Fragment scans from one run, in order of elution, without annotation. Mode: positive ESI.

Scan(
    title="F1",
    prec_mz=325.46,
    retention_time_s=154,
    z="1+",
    mass=[325.61, 325.54, 325.50, 325.46, 308.42, 308.38, 307.43, 293.40, 290.39, 284.58, 279.41, 265.38, 262.37, 248.34, 220.32, 209.32, 205.04, 177.23, 173.54, 171.06, 93.13, 92.96, 75.10],
    I=[11, 21, 100, 82, 23, 11, 40, 16, 13, 9, 13, 9, 14, 12, 12, 8, 5, 6, 26, 6, 18, 6, 7]
)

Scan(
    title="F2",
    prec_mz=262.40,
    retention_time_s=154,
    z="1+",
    mass=[246.35, 245.37, 245.33, 231.34, 222.33, 218.33, 217.35, 217.31, 204.30, 203.32, 203.31, 203.28, 176.28, 175.28, 173.54, 165.90, 146.86, 146.85, 146.84, 125.18, 97.12, 76.02, 69.10],
    I=[48, 94, 83, 100, 60, 97, 40, 37, 61, 60, 52, 24, 65, 26, 35, 16, 17, 19, 14, 25, 17, 16, 15]
)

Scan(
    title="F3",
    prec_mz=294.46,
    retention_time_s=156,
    mass=[294.50, 294.46, 294.44, 294.42, 294.39, 277.39, 276.43, 276.41, 276.40, 253.37, 249.37, 248.41, 231.34, 230.18, 212.15, 173.54, 132.10, 120.20, 113.17, 111.14],
    I=[26, 100, 14, 17, 3, 6, 5, 4, 4, 3, 4, 3, 3, 3, 2, 6, 2, 4, 3, 1]
)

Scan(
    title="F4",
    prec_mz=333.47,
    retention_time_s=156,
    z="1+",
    mass=[333.55, 333.51, 333.48, 333.44, 315.45, 302.42, 301.42, 293.44, 273.39, 269.16, 266.26, 255.37, 251.13, 242.34, 227.34, 175.26, 173.54, 165.22, 111.07, 103.00, 102.16, 98.05, 68.96],
    I=[6, 39, 94, 10, 5, 11, 100, 10, 7, 4, 3, 4, 3, 10, 6, 4, 19, 9, 3, 3, 5, 3, 4]
)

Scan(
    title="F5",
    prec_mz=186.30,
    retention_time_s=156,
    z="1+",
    mass=[186.33, 186.30, 186.22, 170.97, 168.27, 168.19, 155.22, 146.86, 146.85, 146.85, 146.84, 140.16, 137.20, 126.22, 126.18, 113.17, 111.19, 109.17, 103.07, 93.16, 85.15, 85.04, 83.17, 81.15, 69.14, 69.10, 58.09, 55.11],
    I=[7, 100, 5, 2, 81, 78, 13, 3, 2, 3, 2, 3, 25, 12, 7, 11, 67, 10, 4, 14, 27, 11, 7, 9, 7, 6, 8, 10]
)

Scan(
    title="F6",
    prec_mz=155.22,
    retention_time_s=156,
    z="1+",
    mass=[155.31, 155.22, 132.11, 127.20, 114.20, 114.08, 109.17, 109.07, 95.14, 91.04, 85.15, 83.13, 81.15, 79.13, 73.01, 71.12, 67.12, 55.11, 55.07],
    I=[4, 12, 8, 100, 4, 11, 40, 2, 31, 11, 27, 6, 53, 10, 12, 2, 7, 3, 5]
)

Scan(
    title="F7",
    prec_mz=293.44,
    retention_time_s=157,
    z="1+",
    mass=[293.48, 293.44, 293.40, 293.37, 276.40, 275.41, 275.34, 265.71, 263.40, 257.38, 249.37, 247.39, 231.38, 229.26, 212.15, 211.24, 205.30, 203.32, 173.54, 149.17, 136.21, 135.84, 132.10, 113.17, 101.16, 97.12, 85.11],
    I=[12, 100, 10, 3, 3, 25, 1, 1, 3, 4, 3, 3, 4, 6, 6, 4, 3, 3, 4, 2, 3, 1, 3, 3, 3, 2, 2]
)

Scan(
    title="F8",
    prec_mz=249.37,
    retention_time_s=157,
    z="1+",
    mass=[249.41, 249.37, 249.33, 249.32, 232.31, 231.38, 231.34, 231.31, 217.31, 205.34, 204.14, 203.32, 189.29, 189.25, 185.20, 185.15, 173.54, 163.25, 144.14, 138.23, 126.11, 124.10, 105.14, 103.07, 97.12, 85.04, 78.08, 58.95],
    I=[16, 100, 9, 3, 4, 24, 7, 2, 2, 2, 1, 3, 3, 2, 1, 1, 3, 3, 2, 4, 1, 1, 1, 2, 1, 4, 1, 1]
)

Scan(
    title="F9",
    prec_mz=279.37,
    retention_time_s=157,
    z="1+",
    mass=[279.45, 279.45, 279.41, 279.37, 262.37, 262.33, 261.38, 261.35, 247.35, 238.34, 235.38, 233.36, 219.33, 219.27, 216.13, 201.30, 201.25, 188.28, 188.10, 173.54, 172.09, 167.20, 149.17, 146.84, 146.84, 104.08, 69.10, 57.13],
    I=[6, 8, 44, 100, 2, 1, 8, 2, 14, 2, 2, 2, 3, 31, 4, 2, 10, 2, 1, 2, 2, 1, 20, 1, 1, 1, 1, 3]
)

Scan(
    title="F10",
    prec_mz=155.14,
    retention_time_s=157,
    mass=[155.31, 155.22, 132.11, 127.20, 114.20, 114.08, 109.17, 95.14, 91.04, 85.15, 83.13, 81.15, 79.13, 73.01, 71.12, 67.12, 55.07],
    I=[3, 11, 7, 100, 4, 12, 38, 32, 10, 25, 6, 52, 9, 12, 2, 6, 4]
)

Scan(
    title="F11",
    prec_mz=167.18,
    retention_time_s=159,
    mass=[167.33, 167.27, 167.26, 167.25, 167.24, 149.24, 149.21, 149.17, 144.14, 139.21, 126.11, 121.22, 121.10, 109.17, 107.19, 105.17, 103.07, 95.14, 93.16, 85.04, 79.13, 57.09, 57.02, 55.07],
    I=[6, 6, 3, 5, 11, 5, 4, 4, 5, 5, 4, 4, 9, 4, 9, 3, 23, 3, 4, 100, 7, 5, 9, 3]
)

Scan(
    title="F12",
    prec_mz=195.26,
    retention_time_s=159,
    mass=[195.35, 195.34, 195.33, 195.31, 195.31, 195.28, 195.27, 195.26, 177.15, 154.10, 149.24, 138.20, 135.21, 135.18, 133.22, 132.10, 121.15, 115.09, 114.08, 113.08, 110.07, 107.19, 93.16, 91.04, 89.15, 79.13, 73.01, 72.01],
    I=[22, 11, 13, 22, 21, 100, 23, 56, 5, 6, 9, 65, 15, 8, 12, 5, 3, 3, 28, 10, 19, 10, 11, 6, 53, 9, 9, 7]
)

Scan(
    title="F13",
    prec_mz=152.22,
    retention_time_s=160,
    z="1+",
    mass=[152.26, 152.22, 146.86, 146.85, 146.84, 146.83, 141.98, 137.22, 134.19, 124.20, 122.14, 116.08, 110.17, 109.16, 96.18, 88.11, 88.09, 82.15, 79.10, 78.93, 76.59, 68.05, 67.58, 57.02],
    I=[11, 100, 1, 1, 1, 1, 1, 2, 1, 9, 1, 1, 16, 2, 2, 3, 3, 1, 1, 1, 2, 1, 3, 1]
)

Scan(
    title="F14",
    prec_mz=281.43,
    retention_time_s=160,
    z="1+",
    mass=[281.47, 281.43, 281.39, 264.38, 264.35, 263.40, 263.36, 245.37, 235.38, 235.19, 212.15, 205.30, 194.31, 176.28, 173.54, 162.20, 124.20, 95.18, 81.15],
    I=[11, 100, 11, 4, 3, 26, 4, 33, 3, 2, 2, 3, 3, 5, 6, 1, 4, 3, 3]
)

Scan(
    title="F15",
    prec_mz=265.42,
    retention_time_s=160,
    mass=[265.46, 265.42, 265.38, 248.37, 248.34, 247.39, 247.35, 243.79, 233.32, 224.31, 221.35, 219.33, 205.30, 188.26, 187.27, 183.08, 173.54, 173.12, 127.16, 95.18],
    I=[4, 100, 53, 4, 6, 13, 18, 2, 7, 3, 21, 7, 4, 3, 3, 3, 7, 3, 7, 3]
)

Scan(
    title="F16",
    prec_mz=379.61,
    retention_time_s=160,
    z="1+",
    mass=[379.60, 379.57, 379.53, 379.49, 361.50, 361.46, 334.46, 251.34, 250.33, 233.31, 232.31, 232.29, 204.28, 188.31, 173.54, 112.19, 105.14, 71.16],
    I=[4, 20, 25, 6, 4, 3, 3, 13, 100, 13, 88, 3, 4, 23, 8, 4, 9, 5]
)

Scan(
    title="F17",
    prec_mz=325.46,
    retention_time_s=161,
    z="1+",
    mass=[325.54, 325.50, 325.46, 325.41, 308.44, 308.42, 307.43, 293.40, 290.39, 289.41, 279.41, 277.12, 275.38, 262.37, 243.24, 237.35, 237.32, 222.08, 173.54, 136.21, 93.13, 75.10, 61.98],
    I=[29, 74, 100, 5, 10, 24, 35, 19, 10, 14, 14, 6, 11, 9, 5, 10, 12, 4, 23, 10, 21, 11, 5]
)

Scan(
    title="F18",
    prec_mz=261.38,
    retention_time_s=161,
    mass=[261.44, 261.43, 261.42, 261.38, 261.35, 261.31, 243.35, 229.32, 229.31, 229.29, 219.19, 217.35, 215.33, 201.30, 173.54, 162.24, 149.17, 146.87, 146.85, 146.85, 86.18, 72.15, 69.10, 59.11],
    I=[5, 4, 11, 100, 9, 3, 29, 24, 4, 4, 2, 5, 17, 9, 3, 4, 3, 2, 4, 4, 6, 4, 2, 5]
)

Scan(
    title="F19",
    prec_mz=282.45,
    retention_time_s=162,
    mass=[282.50, 282.49, 282.45, 282.41, 282.38, 265.38, 264.42, 264.40, 264.38, 246.38, 236.40, 232.13, 222.37, 208.34, 197.24, 173.55, 173.54, 127.16, 69.10, 58.12],
    I=[3, 20, 100, 6, 4, 4, 3, 2, 3, 3, 2, 1, 3, 5, 2, 2, 3, 1, 1, 3]
)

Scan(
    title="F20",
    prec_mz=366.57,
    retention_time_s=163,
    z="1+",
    mass=[366.59, 366.57, 366.55, 366.52, 366.48, 349.48, 349.45, 325.46, 316.45, 255.29, 174.28, 146.86, 146.85, 146.84, 142.23, 132.23, 124.20, 112.19, 88.16, 85.11, 83.13],
    I=[9, 12, 84, 28, 14, 17, 15, 7, 14, 4, 100, 5, 4, 5, 7, 10, 10, 15, 15, 5, 7]
)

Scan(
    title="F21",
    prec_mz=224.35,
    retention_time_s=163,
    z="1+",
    mass=[224.39, 224.36, 224.35, 224.31, 206.32, 201.17, 178.31, 178.13, 173.54, 165.22, 160.13, 156.13, 142.10, 138.10, 133.09, 132.11, 121.18, 119.17, 114.08, 98.07, 93.16, 91.14, 91.04, 79.13, 73.01, 60.14, 58.12, 57.00],
    I=[26, 10, 55, 5, 6, 3, 4, 3, 3, 20, 22, 5, 49, 3, 3, 17, 13, 3, 100, 10, 33, 6, 4, 10, 6, 4, 6, 9]
)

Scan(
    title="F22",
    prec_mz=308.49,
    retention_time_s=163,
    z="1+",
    mass=[308.53, 308.49, 308.45, 308.42, 292.41, 291.42, 291.38, 263.40, 245.28, 245.25, 175.83, 175.32, 173.54, 137.20, 127.16, 123.24, 123.20, 121.15, 111.14, 85.11, 84.16, 81.15, 65.02, 59.11],
    I=[8, 100, 29, 4, 3, 9, 4, 3, 6, 2, 1, 3, 6, 4, 1, 3, 6, 1, 2, 1, 5, 4, 1, 4]
)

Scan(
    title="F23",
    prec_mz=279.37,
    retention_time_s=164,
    mass=[279.51, 279.45, 279.41, 279.37, 262.37, 261.38, 261.35, 247.35, 234.35, 219.33, 219.32, 219.27, 216.15, 216.13, 205.30, 201.25, 188.28, 188.10, 173.54, 172.09, 149.17, 127.16, 103.14, 97.12, 85.11, 81.15, 81.11, 57.13],
    I=[2, 10, 41, 100, 2, 6, 3, 10, 1, 4, 2, 37, 2, 4, 2, 9, 2, 1, 5, 3, 19, 1, 2, 1, 1, 2, 1, 2]
)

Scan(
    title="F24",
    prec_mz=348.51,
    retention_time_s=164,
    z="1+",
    mass=[348.56, 348.53, 348.49, 331.46, 317.46, 317.43, 316.45, 284.39, 224.31, 207.27, 179.25, 175.14, 147.19, 147.09, 146.86, 146.85, 146.84, 130.22, 121.15, 113.17, 109.15, 100.02, 98.16, 88.16, 85.11, 69.10, 60.10],
    I=[38, 100, 40, 16, 7, 17, 71, 17, 14, 19, 8, 8, 6, 5, 6, 7, 4, 10, 6, 9, 4, 5, 8, 8, 8, 6, 8]
)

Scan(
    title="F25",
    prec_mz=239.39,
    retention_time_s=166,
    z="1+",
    mass=[227.04, 222.37, 222.33, 222.30, 208.30, 204.30, 196.17, 190.27, 180.28, 180.24, 178.29, 173.54, 166.25, 162.25, 134.22, 133.22, 130.11, 90.15, 89.15, 88.92],
    I=[2, 9, 15, 6, 4, 5, 2, 9, 6, 4, 5, 10, 5, 4, 35, 21, 3, 60, 100, 2]
)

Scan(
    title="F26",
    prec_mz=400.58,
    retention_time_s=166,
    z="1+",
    mass=[400.62, 400.55, 400.52, 383.51, 383.48, 365.49, 365.45, 347.49, 347.46, 347.42, 319.43, 319.40, 301.40, 187.25, 173.22, 169.22, 155.19, 146.85, 145.19, 131.16, 129.18, 127.16, 113.14, 111.15, 99.14, 87.13, 85.11, 83.13],
    I=[35, 19, 11, 19, 27, 22, 22, 11, 23, 10, 16, 17, 12, 44, 35, 81, 100, 9, 16, 9, 20, 49, 10, 37, 27, 18, 19, 11]
)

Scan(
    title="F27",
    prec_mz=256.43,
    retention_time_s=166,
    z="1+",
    mass=[256.52, 256.44, 256.42, 256.41, 256.38, 256.37, 239.39, 215.30, 196.33, 195.32, 182.30, 177.29, 173.55, 151.25, 133.22, 89.15],
    I=[7, 6, 2, 10, 3, 5, 83, 3, 3, 5, 4, 8, 3, 6, 58, 100]
)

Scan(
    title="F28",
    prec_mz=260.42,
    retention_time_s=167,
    mass=[260.45, 260.42, 260.40, 260.39, 260.37, 243.35, 242.39, 229.32, 225.30, 215.33, 197.13, 196.16, 196.15, 191.15, 178.13, 173.54, 173.12, 173.11, 155.10, 155.09, 149.24, 139.96, 137.07, 132.23, 102.16, 96.18, 83.13, 69.10],
    I=[2, 100, 2, 10, 2, 6, 2, 2, 2, 2, 1, 4, 2, 2, 2, 3, 12, 4, 6, 1, 5, 1, 2, 2, 2, 16, 2, 1]
)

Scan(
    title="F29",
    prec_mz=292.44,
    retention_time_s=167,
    mass=[292.52, 292.48, 292.44, 292.41, 276.10, 275.41, 275.38, 274.99, 274.45, 274.42, 274.38, 251.39, 251.34, 251.30, 246.36, 239.29, 233.31, 232.36, 218.33, 173.54, 169.22, 163.81, 146.87, 146.86, 146.85, 139.18, 123.17],
    I=[3, 100, 93, 23, 1, 8, 3, 2, 3, 4, 4, 3, 3, 3, 3, 1, 4, 3, 3, 3, 2, 1, 2, 2, 2, 3, 2]
)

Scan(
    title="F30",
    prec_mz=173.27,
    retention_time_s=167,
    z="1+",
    mass=[173.55, 173.27, 158.23, 155.18, 141.19, 137.20, 132.10, 127.20, 123.17, 114.08, 113.17, 109.21, 109.17, 99.14, 95.14, 90.99, 85.15, 81.15, 81.11, 73.01, 71.12, 69.10, 67.12, 60.99, 55.11],
    I=[7, 100, 5, 6, 5, 6, 13, 15, 4, 9, 7, 12, 7, 5, 5, 5, 9, 5, 6, 4, 9, 3, 11, 3, 5]
)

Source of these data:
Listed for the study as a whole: Synechococcus, environmental samples
MS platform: Orbitrap ID-X
Extract: PPL solid-phase extraction
Method: Orbitrap ID-X, positive mode, MS2
Title: DOM Interlab-LCMS 2021 - lab13
Tags: DOM, Interlab study
